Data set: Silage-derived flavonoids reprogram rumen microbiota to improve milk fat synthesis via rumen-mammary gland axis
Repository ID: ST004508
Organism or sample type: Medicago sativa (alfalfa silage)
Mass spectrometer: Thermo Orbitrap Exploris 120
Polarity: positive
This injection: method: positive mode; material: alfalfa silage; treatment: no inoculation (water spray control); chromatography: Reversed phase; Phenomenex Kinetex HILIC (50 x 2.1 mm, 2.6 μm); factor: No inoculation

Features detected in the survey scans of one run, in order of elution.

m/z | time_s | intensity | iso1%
593.309 | 310 | 8.7e6 | 39
583.414 | 310 | 7.9e6 | -
600.417 | 310 | 7.2e6 | 60
567.420 | 310 | 6.3e6 | 45
653.182 | 310 | 6.0e6 | -
420.347 | 310 | 5.2e6 | 31
871.573 | 310 | 4.7e6 | 62
968.766 | 310 | 3.0e6 | 57
240.232 | 310 | 2.4e6 | -
493.389 | 310 | 2.3e6 | -
838.594 | 310 | 2.2e6 | -
582.407 | 310 | 2.1e6 | -
599.410 | 310 | 1.8e6 | -
499.360 | 310 | 1.7e6 | -
347.258 | 310 | 1.6e6 | -
585.377 | 310 | 1.5e6 | -
274.274 | 310 | 1.5e6 | -
198.185 | 310 | 1.5e6 | -
605.513 | 310 | 1.3e6 | 46
689.334 | 310 | 1.3e6 | -
861.671 | 310 | 1.3e6 | -
547.419 | 310 | 6.1e6 | 31
228.196 | 310 | 5.9e6 | 20
610.576 | 310 | 4.4e6 | 54
673.587 | 310 | 4.0e6 | 54
815.608 | 310 | 2.7e6 | -
565.279 | 310 | 2.6e6 | -
677.334 | 310 | 2.3e6 | -
437.373 | 310 | 2.1e6 | -
904.493 | 310 | 2.0e6 | -
575.466 | 310 | 1.5e6 | -
539.265 | 310 | 1.5e6 | -
522.436 | 310 | 1.5e6 | -
966.751 | 310 | 1.3e6 | -
487.378 | 310 | 1.3e6 | -
429.372 | 310 | 3.8e6 | 35
579.296 | 310 | 3.6e6 | 48
141.102 | 310 | 3.6e6 | -
349.310 | 310 | 3.3e6 | -
144.102 | 310 | 2.8e6 | -
